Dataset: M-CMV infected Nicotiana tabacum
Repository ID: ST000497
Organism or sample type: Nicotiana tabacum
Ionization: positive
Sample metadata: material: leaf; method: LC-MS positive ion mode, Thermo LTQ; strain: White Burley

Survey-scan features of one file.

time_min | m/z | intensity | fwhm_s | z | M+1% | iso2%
2.97 | 399.3 | 6.5e4 | 2 | 1 | 26 | -
2.98 | 244.1 | 6.4e6 | 2 | 1 | 14 | -
2.98 | 246.0 | 6.2e6 | 2 | 1 | 11 | 1
2.98 | 266.1 | 9.4e4 | 2 | 1 | 14 | -
2.98 | 268.1 | 8.4e4 | 2 | 1 | 16 | -
2.98 | 488.8 | 2.4e5 | 2 | 1 | 19 | -
2.98 | 486.8 | 1.3e5 | 2 | 1 | 45 | -
3.01 | 386.9 | 7.7e4 | 2 | 1 | 21 | -
3.01 | 409.3 | 6.0e4 | 2 | 1 | 31 | 27
3.03 | 197.1 | 3.5e5 | 2 | - | - | -
3.03 | 198.1 | 1.4e5 | 2 | - | - | -
3.03 | 219.1 | 6.4e4 | 2 | - | - | -
3.04 | 196.0 | 4.7e5 | 2 | - | - | -
3.04 | 432.4 | 1.3e5 | 2 | 1 | 26 | -
3.04 | 218.1 | 6.4e4 | 2 | - | - | -
3.05 | 406.1 | 1.3e5 | 2 | 1 | 25 | 8
3.05 | 411.3 | 7.3e4 | 2 | 1 | 22 | 15
3.08 | 256.2 | 7.0e4 | 2 | 1 | 22 | 24
3.11 | 201.2 | 8.5e4 | 2 | - | - | -
3.15 | 238.2 | 1.8e5 | 2 | 1 | 20 | -
3.15 | 304.1 | 1.0e5 | 14 | - | - | -
3.16 | 537.2 | 5.9e4 | 2 | 1 | 44 | 13
3.17 | 476.4 | 7.8e4 | 2 | 1 | 29 | 11
3.19 | 96.1 | 3.5e5 | 14 | - | - | -
3.19 | 400.2 | 7.6e4 | 2 | 1 | 23 | -
3.19 | 280.1 | 7.1e4 | 14 | - | - | -
3.19 | 193.1 | 5.9e4 | 2 | - | - | -
3.22 | 234.1 | 8.4e6 | 2 | 1 | 12 | 2
3.22 | 217.1 | 1.6e6 | 2 | 1 | 12 | 2
3.22 | 455.0 | 4.9e5 | 2 | 1 | 21 | 6
3.22 | 239.1 | 3.9e5 | 3 | 1 | 13 | -
3.23 | 449.9 | 7.1e4 | 1 | 1 | 19 | 12
3.24 | 188.1 | 2.1e5 | 2 | 1 | 20 | 10
3.25 | 210.1 | 7.6e4 | 2 | 1 | 17 | -
3.27 | 266.1 | 4.2e5 | 2 | 1 | 12 | -
3.27 | 271.2 | 8.4e4 | 2 | - | - | -
3.27 | 172.1 | 6.8e4 | 3 | - | - | -
3.28 | 520.4 | 7.3e4 | 2 | 1 | 24 | -
3.29 | 236.1 | 6.1e5 | 2 | 1 | 11 | 3
3.29 | 241.1 | 8.3e4 | 2 | 1 | 21 | -
3.35 | 302.2 | 6.5e4 | 2 | - | - | -
3.35 | 704.1 | 6.5e4 | 2 | 1 | 41 | 12
3.38 | 473.5 | 5.8e5 | 2 | 1 | 26 | 6
3.40 | 270.1 | 1.3e5 | 3 | 1 | 20 | -
3.40 | 95.6 | 1.4e5 | 13 | - | - | -
3.45 | 151.1 | 9.4e5 | 2 | 1 | 17 | 3
3.46 | 150.2 | 8.9e4 | 2 | - | - | -
3.46 | 379.3 | 7.5e4 | 3 | 1 | 31 | -
3.46 | 197.1 | 1.5e5 | 2 | - | - | -
3.46 | 192.1 | 1.2e5 | 2 | 1 | 17 | -
3.52 | 389.4 | 6.5e5 | 2 | - | - | -
3.52 | 390.4 | 3.6e5 | 2 | 1 | 28 | 6
3.52 | 388.4 | 7.6e4 | 2 | - | - | -
3.52 | 569.7 | 6.6e4 | 3 | 1 | 20 | -
3.54 | 218.3 | 5.5e5 | 2 | 1 | 14 | -
3.56 | 475.5 | 2.2e5 | 2 | 1 | 28 | 6
3.56 | 95.5 | 9.1e4 | 3 | - | - | -
3.58 | 446.0 | 8.2e4 | 3 | - | - | -
3.58 | 379.3 | 6.5e4 | 5 | 1 | 37 | -
3.59 | 199.0 | 4.4e6 | 2 | 1 | 17 | 2
3.60 | 203.1 | 3.5e6 | 2 | - | - | -
3.60 | 182.2 | 1.4e6 | 2 | 1 | 15 | 3
3.60 | 204.1 | 1.0e6 | 2 | 1 | 17 | 2
3.60 | 219.1 | 5.9e4 | 2 | - | - | -
3.60 | 198.0 | 1.7e7 | 3 | - | - | -
3.60 | 181.2 | 5.6e6 | 2 | - | - | -
3.60 | 180.2 | 1.5e6 | 2 | - | - | -
3.60 | 383.0 | 4.9e5 | 2 | 1 | 42 | 11
3.60 | 135.1 | 4.6e5 | 4 | - | - | -
3.60 | 179.2 | 2.0e5 | 2 | - | - | -
3.60 | 378.0 | 1.8e5 | 2 | - | - | -
3.60 | 136.1 | 1.6e5 | 4 | 1 | 18 | -
3.60 | 232.9 | 9.8e4 | 2 | - | - | -
3.60 | 381.9 | 7.0e4 | 2 | - | - | -
3.60 | 360.5 | 5.8e4 | 2 | 1 | 24 | -
3.61 | 197.2 | 2.0e6 | 2 | - | - | -
3.61 | 202.1 | 3.0e5 | 2 | - | - | -
3.61 | 151.2 | 1.8e5 | 5 | - | - | -
3.61 | 262.3 | 1.7e5 | 2 | 1 | 22 | -
3.61 | 377.4 | 7.7e4 | 2 | - | - | -
3.61 | 164.1 | 6.1e4 | 35 | - | - | -
3.62 | 134.2 | 6.5e4 | 4 | - | - | -
3.64 | 96.0 | 3.0e5 | 10 | - | - | -
3.66 | 322.3 | 9.6e4 | 2 | 1 | 22 | -
3.68 | 519.1 | 6.8e4 | 2 | 1 | 25 | -
3.71 | 95.7 | 1.6e5 | 7 | - | - | -
3.72 | 609.3 | 6.0e4 | 2 | 1 | 34 | 21
3.75 | 522.4 | 2.0e5 | 2 | - | - | -
3.75 | 523.4 | 1.4e5 | 2 | - | - | -
3.75 | 524.4 | 8.0e4 | 2 | 1 | 27 | 9
3.75 | 371.1 | 7.3e4 | 2 | 1 | 32 | -
3.75 | 96.1 | 3.0e5 | 7 | - | - | -
3.77 | 280.1 | 2.2e5 | 2 | 1 | 17 | 4
3.77 | 285.2 | 9.5e4 | 2 | 1 | 25 | -
3.81 | 316.0 | 1.5e5 | 2 | 1 | 15 | -
3.81 | 321.3 | 8.4e4 | 2 | 1 | 19 | -
3.83 | 150.0 | 7.3e5 | 2 | - | - | -
3.83 | 151.1 | 2.3e5 | 2 | - | - | -
3.83 | 167.1 | 7.4e4 | 2 | - | - | -
3.84 | 180.1 | 2.9e5 | 2 | - | - | -
3.86 | 254.1 | 1.2e5 | 2 | 1 | 16 | 10
3.91 | 96.2 | 4.0e5 | 4 | - | - | -
3.91 | 457.2 | 8.5e4 | 2 | 1 | 20 | 18
3.92 | 194.1 | 2.0e5 | 2 | - | - | -
3.92 | 171.1 | 1.2e5 | 2 | - | - | -
3.93 | 228.0 | 6.6e4 | 3 | 1 | 17 | -
3.97 | 206.0 | 5.0e5 | 2 | 1 | 11 | 5
3.97 | 211.2 | 1.5e5 | 2 | - | - | -
3.97 | 189.1 | 6.3e4 | 2 | - | - | -
3.99 | 196.0 | 9.7e4 | 6 | - | - | -
4.00 | 96.1 | 4.4e5 | 6 | - | - | -
4.00 | 301.2 | 2.0e5 | 2 | - | - | -
4.00 | 324.3 | 1.8e5 | 2 | - | - | -
4.00 | 302.2 | 1.1e5 | 2 | - | - | -
4.00 | 300.3 | 1.0e5 | 2 | - | - | -
4.00 | 319.1 | 9.2e4 | 2 | - | - | -
4.00 | 325.3 | 8.9e4 | 2 | 1 | 34 | 11
4.00 | 626.2 | 8.6e4 | 2 | 1 | 58 | 21
4.00 | 320.1 | 6.9e4 | 2 | 1 | 27 | -
4.00 | 195.0 | 1.6e5 | 2 | - | - | -
4.01 | 190.1 | 1.2e5 | 3 | - | - | -
4.02 | 172.3 | 1.2e5 | 3 | - | - | -
4.02 | 222.0 | 8.4e4 | 3 | 1 | 24 | -
4.02 | 227.1 | 8.2e4 | 3 | - | - | -
4.07 | 823.3 | 6.6e4 | 2 | 1 | 64 | 27
4.11 | 181.1 | 1.9e5 | 4 | - | - | -
4.11 | 821.2 | 1.3e5 | 2 | 1 | 45 | 26
4.16 | 278.3 | 6.3e6 | 2 | 1 | 24 | 3
4.16 | 591.1 | 1.0e5 | 2 | 1 | 38 | -
4.17 | 548.1 | 8.2e4 | 2 | 1 | 40 | -
4.17 | 209.1 | 7.9e4 | 2 | - | - | -
4.19 | 348.2 | 9.1e4 | 2 | 1 | 18 | -
4.21 | 342.2 | 1.8e5 | 2 | 1 | 22 | -
4.22 | 212.0 | 1.4e6 | 2 | 1 | 23 | 4
4.22 | 195.2 | 2.1e5 | 2 | - | - | -
4.22 | 217.1 | 6.1e4 | 3 | - | - | -
4.22 | 194.2 | 6.0e4 | 2 | - | - | -
4.28 | 450.3 | 5.6e5 | 2 | 1 | 22 | 6
4.28 | 455.3 | 4.2e5 | 2 | 1 | 24 | 5
4.28 | 246.3 | 1.7e5 | 2 | 1 | 17 | 4
4.31 | 290.4 | 6.5e4 | 2 | 1 | 27 | -
4.31 | 344.3 | 6.0e4 | 2 | 1 | 32 | -
4.32 | 318.2 | 6.9e4 | 2 | 1 | 19 | -
4.33 | 95.6 | 1.3e5 | 7 | - | - | -
4.34 | 359.3 | 1.3e5 | 2 | 1 | 34 | -
4.34 | 488.1 | 7.0e4 | 1 | 1 | 23 | 13
4.35 | 96.1 | 4.4e5 | 9 | - | - | -
4.37 | 372.1 | 6.2e4 | 2 | 1 | 27 | -
4.39 | 95.6 | 1.2e5 | 4 | - | - | -
4.43 | 358.4 | 1.3e5 | 2 | 1 | 30 | -
4.45 | 807.4 | 2.0e5 | 3 | 1 | 45 | 13
4.52 | 347.4 | 7.6e4 | 2 | 1 | 24 | -
4.52 | 325.3 | 5.9e4 | 2 | - | - | -
4.52 | 372.4 | 1.4e5 | 2 | 1 | 27 | -
4.55 | 403.4 | 1.1e5 | 2 | 1 | 31 | 10
4.56 | 374.2 | 7.1e4 | 2 | 1 | 22 | -
4.57 | 470.3 | 1.3e6 | 2 | 1 | 23 | 5
4.57 | 475.4 | 5.2e5 | 2 | 1 | 24 | 8
4.58 | 394.3 | 2.8e5 | 2 | 1 | 22 | 6
4.58 | 399.4 | 1.4e5 | 2 | 1 | 26 | 8
4.61 | 805.4 | 7.3e4 | 2 | 1 | 50 | -
4.62 | 226.1 | 6.0e6 | 2 | - | - | -
4.62 | 227.0 | 2.0e6 | 2 | 1 | 16 | 2
4.62 | 225.4 | 1.1e6 | 3 | - | - | -
4.62 | 209.2 | 8.7e5 | 2 | - | - | -
4.62 | 208.2 | 6.7e5 | 2 | - | - | -
4.62 | 231.2 | 3.9e5 | 2 | - | - | -
4.62 | 210.2 | 2.6e5 | 2 | 1 | 15 | -
4.62 | 232.1 | 1.3e5 | 2 | 1 | 12 | -
4.63 | 207.3 | 9.8e4 | 2 | - | - | -
4.64 | 490.1 | 4.8e5 | 2 | 1 | 25 | 5
4.64 | 495.3 | 1.1e5 | 4 | 1 | 34 | 9
4.64 | 390.2 | 9.2e4 | 2 | - | - | -
4.64 | 389.2 | 7.8e4 | 2 | - | - | -
4.64 | 388.2 | 6.3e4 | 2 | - | - | -
4.64 | 391.2 | 6.1e4 | 2 | 1 | 29 | -
4.67 | 96.0 | 2.4e5 | 4 | - | - | -
4.67 | 502.1 | 1.5e5 | 2 | 1 | 27 | 7
4.67 | 507.5 | 9.3e4 | 2 | 1 | 34 | 12
4.67 | 331.0 | 2.6e5 | 2 | - | - | -
4.67 | 314.3 | 2.6e5 | 2 | - | - | -
4.67 | 315.3 | 1.3e5 | 2 | 1 | 33 | 11
4.67 | 332.1 | 1.3e5 | 2 | 1 | 36 | 11
4.67 | 268.3 | 1.1e5 | 2 | - | - | -
4.67 | 336.3 | 1.1e5 | 2 | - | - | -
4.67 | 269.3 | 6.0e4 | 2 | - | - | -
4.67 | 337.3 | 5.9e4 | 2 | - | - | -
4.75 | 102.1 | 1.7e5 | 123 | - | - | -
4.75 | 95.6 | 1.4e5 | 8 | - | - | -
4.75 | 507.5 | 2.6e5 | 2 | 1 | 28 | 11
4.75 | 502.1 | 1.8e5 | 2 | 1 | 31 | -
4.75 | 93.0 | 7.5e4 | 118 | - | - | -
4.75 | 287.2 | 5.9e4 | 2 | - | - | -
4.76 | 96.7 | 1.4e6 | 130 | 1 | 4 | 1
4.76 | 805.4 | 3.3e5 | 2 | 1 | 45 | 14
4.77 | 827.5 | 7.6e4 | 2 | 1 | 63 | 22
4.77 | 216.1 | 6.2e4 | 2 | - | - | -
4.77 | 274.3 | 1.7e6 | 2 | 1 | 19 | 2
4.77 | 96.0 | 3.7e5 | 8 | - | - | -
4.78 | 318.5 | 3.5e5 | 2 | 1 | 18 | 3
